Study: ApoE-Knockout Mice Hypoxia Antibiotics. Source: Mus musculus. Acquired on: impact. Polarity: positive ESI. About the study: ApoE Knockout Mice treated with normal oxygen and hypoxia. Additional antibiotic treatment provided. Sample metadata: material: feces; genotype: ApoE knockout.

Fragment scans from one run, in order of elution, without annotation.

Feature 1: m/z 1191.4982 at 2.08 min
337.253	11
338.255	3
460.250	2
462.267	100
463.269	31
464.268	9
478.262	4
480.277	66
481.280	20
482.280	6
496.271	2
498.288	58
499.290	16
500.289	4
514.283	3
516.298	13
517.301	5
995.564	3
1013.576	12
1014.577	8
1015.581	4
1031.587	12
1032.591	8
1033.589	3
1093.533	4
1111.540	9
1112.544	6
1113.550	2

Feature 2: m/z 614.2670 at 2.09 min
126.021	9
199.148	4
208.064	5
209.133	4
213.163	4
227.142	10
227.178	3
229.158	2
241.159	2
241.193	3
319.241	10
320.246	3
337.252	37
338.254	11
352.158	3
462.266	100
463.269	27
464.266	7
480.276	15
481.279	5
498.286	4

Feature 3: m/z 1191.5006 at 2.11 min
337.251	9
338.256	5
462.267	100
463.269	31
464.264	7
465.265	2
480.277	84
481.279	21
482.276	6
498.287	63
499.290	19
500.290	5
516.296	13
517.300	5
596.257	2
995.566	3
1013.576	12
1014.579	9
1015.582	4
1031.587	12
1032.588	8
1033.591	4
1093.539	2
1111.542	8
1112.545	6
1113.542	2

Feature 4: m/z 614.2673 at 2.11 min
126.021	10
148.004	2
159.117	3
199.148	4
208.064	12
209.130	7
213.165	5
225.161	2
227.143	12
227.177	3
241.158	2
241.193	3
319.241	11
320.244	5
337.252	44
338.254	12
352.157	3
354.168	2
395.256	2
462.266	100
463.269	38
464.267	9
480.277	20
481.278	6
484.249	3
498.287	7
499.286	2
520.271	3

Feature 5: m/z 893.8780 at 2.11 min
126.022	6
159.088	2
208.066	3
209.067	3
209.135	6
213.164	3
227.144	3
227.185	3
295.203	3
319.241	8
320.162	3
337.252	27
338.255	6
352.156	2
354.174	2
462.266	100
463.268	27
464.266	11
478.255	2
480.275	46
481.279	24
482.278	5
498.287	29
499.290	7
516.298	6
517.285	2
517.313	3
518.285	2

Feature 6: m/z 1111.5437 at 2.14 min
126.021	3
187.107	27
199.183	3
204.086	3
213.157	5
233.125	3
261.121	3
319.241	4
326.242	7
337.252	20
338.251	5
447.223	8
448.225	4
462.266	100
463.268	26
464.267	10
478.260	5
480.277	98
481.278	23
482.277	9
496.269	5
498.287	47
499.289	11
516.296	14
517.298	4
667.440	4
1031.589	6
1033.580	3

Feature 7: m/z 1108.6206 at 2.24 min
337.250	4
343.164	20
344.170	11
345.174	2
354.176	2
462.268	20
463.265	2
464.277	3
466.230	4
467.236	5
468.248	12
469.256	9
470.227	6
471.232	3
480.277	21
481.281	6
498.287	8
499.283	5
504.281	3
516.307	4
590.347	3
591.316	87
592.320	31
593.331	100
594.334	32
595.345	21
596.280	3
596.345	4

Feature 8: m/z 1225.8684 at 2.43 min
337.252	5
355.263	63
356.266	16
373.274	100
374.277	21
375.279	3
391.284	16
392.287	5
409.294	4
817.580	5
818.583	2

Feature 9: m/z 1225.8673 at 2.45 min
337.252	5
355.264	56
356.267	12
373.236	3
373.274	100
374.277	26
375.279	3
391.284	15
392.287	3
817.580	3

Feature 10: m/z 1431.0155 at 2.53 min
159.117	3
337.252	5
355.263	43
356.266	13
373.273	100
374.276	26
375.279	4
391.284	92
392.287	25
393.288	4
817.579	20
818.583	10
819.588	3

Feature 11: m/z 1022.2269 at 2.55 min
161.130	12
233.146	10
301.162	11
337.251	22
339.242	10
343.259	16
353.243	21
355.263	97
356.267	31
373.272	100
374.276	27
389.263	25
390.273	20
391.282	37
392.283	18
407.276	46
408.282	14
409.286	11
413.302	32
414.308	13
415.319	15
450.350	13
453.301	11
466.352	13
467.354	12
471.309	12
516.285	10
520.304	15

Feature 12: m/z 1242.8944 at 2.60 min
355.263	8
356.266	2
373.275	100
374.277	25
375.280	3
391.284	9
392.288	2
426.321	32
427.324	6
431.276	4
799.572	5
800.574	3
817.582	27
818.584	13
819.586	3

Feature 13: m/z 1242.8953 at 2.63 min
355.263	35
356.266	8
373.274	100
374.277	21
375.280	3
391.284	11
392.287	3
426.321	84
427.324	19
428.326	2
431.277	5
799.570	5
800.574	3
817.581	38
818.584	17
819.586	5
834.605	4

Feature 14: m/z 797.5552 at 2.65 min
145.100	2
159.117	3
173.133	2
213.164	3
245.154	5
261.185	2
319.241	3
335.236	4
337.252	7
343.261	2
353.247	18
354.251	4
355.262	100
356.266	23
357.271	5
371.257	14
372.261	3
373.272	42
374.275	10
375.279	2
389.267	15
390.272	5

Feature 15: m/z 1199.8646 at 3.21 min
415.282	100
416.285	25
417.287	3
433.292	23
434.296	7
807.572	16
808.575	7
809.577	2

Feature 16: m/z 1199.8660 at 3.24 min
413.266	3
415.282	100
416.285	29
417.287	4
433.292	26
434.296	7
807.574	14
808.575	8

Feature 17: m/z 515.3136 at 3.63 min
86.096	4
104.107	42
146.982	21
164.990	3
176.989	2
184.074	3
254.995	2
313.273	29
314.278	3
415.222	5
459.246	100
460.251	15
478.328	2

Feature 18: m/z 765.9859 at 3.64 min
104.107	47
119.080	10
146.108	10
146.979	18
184.073	43
204.086	8
211.150	8
229.155	8
240.151	10
295.228	9
305.172	8
312.936	8
313.275	15
339.286	13
405.920	9
437.202	9
455.208	9
459.245	100
460.258	20
461.251	14
485.783	9
486.264	10
490.145	9
496.345	32
498.337	11
518.321	59
519.326	22
544.788	10

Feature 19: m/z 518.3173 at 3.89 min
86.098	5
98.986	2
104.107	33
124.999	9
184.073	100
258.111	3
313.276	3
339.287	4
459.245	5
504.343	5

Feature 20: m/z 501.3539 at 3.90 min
49.924	2
98.988	2
101.063	2
106.062	2
107.045	2
124.078	2
127.005	2
140.072	2
143.087	2
147.119	2
175.080	2
175.111	2
183.043	2
184.073	2
185.074	4
187.039	2
209.114	2
211.150	2
225.089	2
253.265	2
301.108	2
327.193	2
336.264	3
400.944	2
478.344	2
486.317	2
499.351	3
501.353	100

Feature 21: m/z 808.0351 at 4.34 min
86.097	6
95.019	4
104.107	78
105.111	7
146.980	15
184.071	10
271.225	3
301.229	4
314.135	4
317.249	4
341.306	6
443.242	5
487.278	100
488.282	30
489.290	11
506.361	7
524.369	6
543.348	6
543.822	4
544.353	5
546.025	4
546.251	6
546.352	80
547.286	4
547.357	40
548.357	8
643.283	5
806.019	5

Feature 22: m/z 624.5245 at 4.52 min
323.255	100
324.259	20
325.261	2
540.005	4
622.029	26

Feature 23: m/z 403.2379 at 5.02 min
173.085	20
174.091	40
186.094	11
187.099	21
188.107	100
189.113	13
199.102	12
200.103	13
202.124	50
203.123	26
212.107	11
213.114	27
214.118	18
215.134	11
216.139	20
228.137	60
266.149	11
303.117	14
333.160	13
345.157	12
347.174	15
359.172	15
373.117	12
373.190	81
374.191	14
387.211	14
388.210	36
403.239	41

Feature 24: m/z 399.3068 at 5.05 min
85.066	8
105.068	4
109.103	7
110.103	6
115.963	8
118.961	6
121.099	5
135.118	7
147.067	6
151.986	6
174.090	6
175.148	9
184.077	6
188.106	5
217.112	6
228.138	7
237.109	6
245.227	5
285.258	5
312.106	6
316.114	4
317.090	6
317.118	5
341.263	4
370.204	7
372.182	8
373.194	10
399.307	100

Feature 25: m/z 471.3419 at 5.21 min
106.064	8
109.103	8
129.064	7
135.081	6
145.101	9
151.074	9
153.081	7
159.106	7
175.145	7
177.048	6
184.074	9
185.132	7
233.124	8
236.104	7
258.169	6
321.275	17
341.204	6
343.869	7
351.276	7
435.277	5
454.364	6
454.411	6
456.285	7
468.306	6
469.337	5
471.341	100

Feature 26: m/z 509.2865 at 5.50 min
95.087	8
97.103	6
105.068	7
137.134	8
147.099	6
151.113	6
169.097	7
177.132	7
207.104	8
222.099	7
227.140	7
236.237	23
243.046	6
243.223	7
254.249	6
257.068	9
264.267	14
265.179	7
265.273	7
266.260	8
282.283	6
292.290	7
309.263	7
324.115	7
374.212	9
386.385	6
506.378	6
509.290	100

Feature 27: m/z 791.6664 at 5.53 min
86.095	3
184.074	100
185.075	9
186.079	3
407.328	62
408.331	19
409.330	3
425.337	53
426.341	17
427.345	5
448.355	4
788.613	3
789.620	3

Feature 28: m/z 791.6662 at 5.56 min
184.074	100
185.076	10
407.326	71
407.489	2
408.330	22
409.331	2
425.337	61
426.339	15
427.339	3
448.346	2
788.606	3

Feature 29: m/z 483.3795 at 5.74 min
101.003	6
109.065	5
137.078	6
138.092	6
165.092	5
195.081	6
203.066	4
205.146	5
226.118	5
230.161	4
264.136	3
264.281	5
265.151	4
266.253	5
267.151	5
280.299	5
321.277	19
341.306	6
453.379	4
467.272	6
481.362	4
483.379	100

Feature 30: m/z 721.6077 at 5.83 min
86.098	2
95.088	3
184.073	19
185.079	4
194.126	3
253.123	3
282.277	2
300.275	2
335.290	2
337.271	100
338.273	18
339.284	3
350.319	2
354.208	3
406.374	2
408.339	2
622.030	2

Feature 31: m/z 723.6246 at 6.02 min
86.099	4
126.053	3
133.088	3
172.080	3
173.022	3
184.035	6
184.074	100
185.078	9
185.159	3
186.079	3
187.110	3
204.083	3
250.175	3
282.266	3
288.158	3
292.301	3
299.259	3
331.871	3
335.255	4
337.270	13
338.274	4
339.285	89
340.288	23
375.221	4
390.144	3
404.294	3
425.343	4
580.354	3

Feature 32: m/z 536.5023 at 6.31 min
110.102	7
135.115	8
163.122	7
164.085	7
184.888	4
211.958	5
224.238	6
236.193	7
236.237	53
237.230	6
239.233	5
250.255	8
252.246	5
252.267	10
253.719	8
254.246	5
262.214	6
262.253	18
263.256	6
264.267	100
265.270	18
282.283	24
283.279	5
299.322	4
307.228	5
370.353	6
467.083	5
519.502	6

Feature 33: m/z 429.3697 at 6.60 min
81.071	8
85.027	7
109.100	12
119.089	7
120.082	15
132.054	9
135.078	8
137.097	14
145.103	7
150.070	7
158.964	7
163.074	12
164.067	13
165.060	15
165.091	100
166.095	27
167.077	7
175.111	7
176.088	6
177.090	8
178.091	6
203.140	12
205.123	12
207.098	7
219.143	7
221.121	8
260.202	7
407.145	7

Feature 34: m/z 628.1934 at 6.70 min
167.054	13
223.064	75
224.066	12
225.043	52
226.047	15
239.095	9
267.000	9
281.050	28
285.009	52
286.010	13
287.007	10
297.082	30
299.060	44
300.062	31
301.054	10
303.023	17
331.101	13
341.022	10
355.069	100
356.070	48
357.068	28
359.027	30
360.027	12
371.098	20
372.099	11
373.081	24
429.088	16
430.091	11

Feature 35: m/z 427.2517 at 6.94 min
164.989	16
165.090	44
165.988	11
179.002	43
180.984	17
182.986	12
194.995	25
196.975	17
197.013	63
198.993	34
210.992	15
213.006	44
214.009	12
217.002	30
229.000	51
230.001	15
231.018	36
232.996	100
233.995	13
247.011	75
248.012	9
248.993	18
250.984	11
263.061	17
265.076	38
279.088	9
281.067	20
427.249	41

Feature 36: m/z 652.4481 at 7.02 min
86.099	4
121.101	4
125.098	4
165.092	4
184.074	20
185.087	4
188.108	5
199.001	4
218.155	88
218.199	5
219.155	22
236.240	4
243.213	4
250.255	4
252.282	5
264.268	28
265.272	6
268.295	5
283.281	5
435.299	100
436.304	36
437.311	18
445.266	5
509.457	4
525.333	4
592.519	5
632.629	4
641.416	5

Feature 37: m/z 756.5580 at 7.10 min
165.090	7
166.096	6
175.126	4
184.074	14
193.117	4
205.189	3
220.118	4
233.181	3
236.245	4
291.214	3
300.173	4
330.299	6
367.329	4
381.229	3
499.323	4
622.598	4
626.460	4
680.485	4
709.456	4
738.514	4
754.586	2
756.557	100

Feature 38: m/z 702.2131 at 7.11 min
167.055	25
184.073	71
223.063	57
224.018	8
224.064	12
225.049	22
226.042	10
266.999	15
281.049	22
285.007	33
287.006	11
299.061	79
300.065	16
303.020	28
317.078	10
341.021	22
355.070	100
356.071	39
357.065	27
359.027	46
360.026	18
361.030	24
371.098	17
372.096	10
373.086	13
429.088	23
430.094	9
445.119	11

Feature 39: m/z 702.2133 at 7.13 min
149.042	9
167.056	22
184.073	43
223.062	67
224.065	10
225.044	35
226.042	8
266.998	10
281.051	21
285.010	31
286.012	10
297.085	9
299.062	69
300.060	20
301.059	14
303.020	23
341.019	27
355.069	100
356.070	43
357.065	23
359.029	63
360.029	18
361.025	17
371.100	26
372.102	7
373.084	27
374.077	7
429.086	15

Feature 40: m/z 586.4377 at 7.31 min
109.101	4
213.166	5
226.099	8
226.172	4
254.249	5
265.276	6
282.164	6
306.130	12
323.240	6
324.212	8
361.391	5
362.188	18
363.160	8
363.190	8
418.251	52
419.253	16
420.223	4
474.231	6
474.311	100
475.240	7
475.317	46
475.409	6
476.304	7
530.374	27
531.372	17
532.375	6
558.027	15
586.442	11

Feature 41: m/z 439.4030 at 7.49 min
95.053	6
102.071	6
123.119	6
151.126	4
162.119	5
340.282	5
439.404	100

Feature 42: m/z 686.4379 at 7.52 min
115.079	4
157.124	3
175.131	5
233.174	3
255.154	4
313.202	4
313.705	5
331.207	3
389.247	6
390.253	4
409.267	5
437.263	3
438.288	3
438.714	3
440.263	3
445.271	4
447.296	5
448.300	4
467.294	3
497.270	4
503.309	3
505.333	7
523.479	4
563.368	6
610.411	4
621.421	5
679.455	9
686.438	100

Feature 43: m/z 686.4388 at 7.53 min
101.097	2
117.089	4
233.178	5
291.221	4
331.207	5
389.251	7
409.262	2
429.280	3
438.287	2
447.292	8
466.299	3
496.218	2
497.280	3
497.362	2
503.319	3
505.338	8
506.344	4
525.860	3
545.364	3
563.380	3
564.379	5
621.419	4
622.417	2
666.450	3
679.460	8
680.458	5
681.479	3
686.438	100

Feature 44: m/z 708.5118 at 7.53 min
147.026	8
167.983	8
205.192	7
331.225	8
363.179	9
383.150	12
439.201	19
440.154	7
440.209	11
495.266	80
496.271	36
551.270	10
551.329	100
552.214	8
552.334	65
553.246	8
553.337	19
607.251	9
607.388	74
608.389	24
609.324	8
609.391	11
663.452	69
664.464	39
665.470	16
686.785	9
690.345	7
706.172	8

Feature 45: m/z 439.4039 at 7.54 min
105.068	7
108.080	6
111.094	5
145.098	8
147.119	5
193.200	6
257.204	6
439.404	100

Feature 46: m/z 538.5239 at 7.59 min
109.101	6
137.127	6
236.236	10
252.265	26
253.258	4
256.253	5
264.269	100
265.271	32
266.262	4
267.066	5
281.294	10
282.279	45
283.280	11
299.309	4
300.302	5
521.478	5
521.515	5

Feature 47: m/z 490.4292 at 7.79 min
79.891	3
108.005	3
111.115	5
119.082	3
135.083	4
138.099	3
147.026	3
147.087	7
149.096	3
153.076	3
161.097	3
161.120	3
165.091	41
166.096	10
181.197	3
187.035	11
189.134	3
195.100	5
207.101	100
208.109	12
209.109	4
431.378	6
432.388	4

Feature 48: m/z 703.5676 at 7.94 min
86.098	7
117.090	6
137.099	6
157.128	5
184.074	100
185.077	7
186.073	6
233.176	9
266.286	7
285.294	6
288.107	5
302.308	9
380.249	6
389.245	10
391.290	6
409.285	7
438.270	9
448.288	6
488.330	5
505.327	7
506.348	9
522.522	10
523.530	8
525.355	6
533.460	6
621.420	6
623.443	6
701.158	6
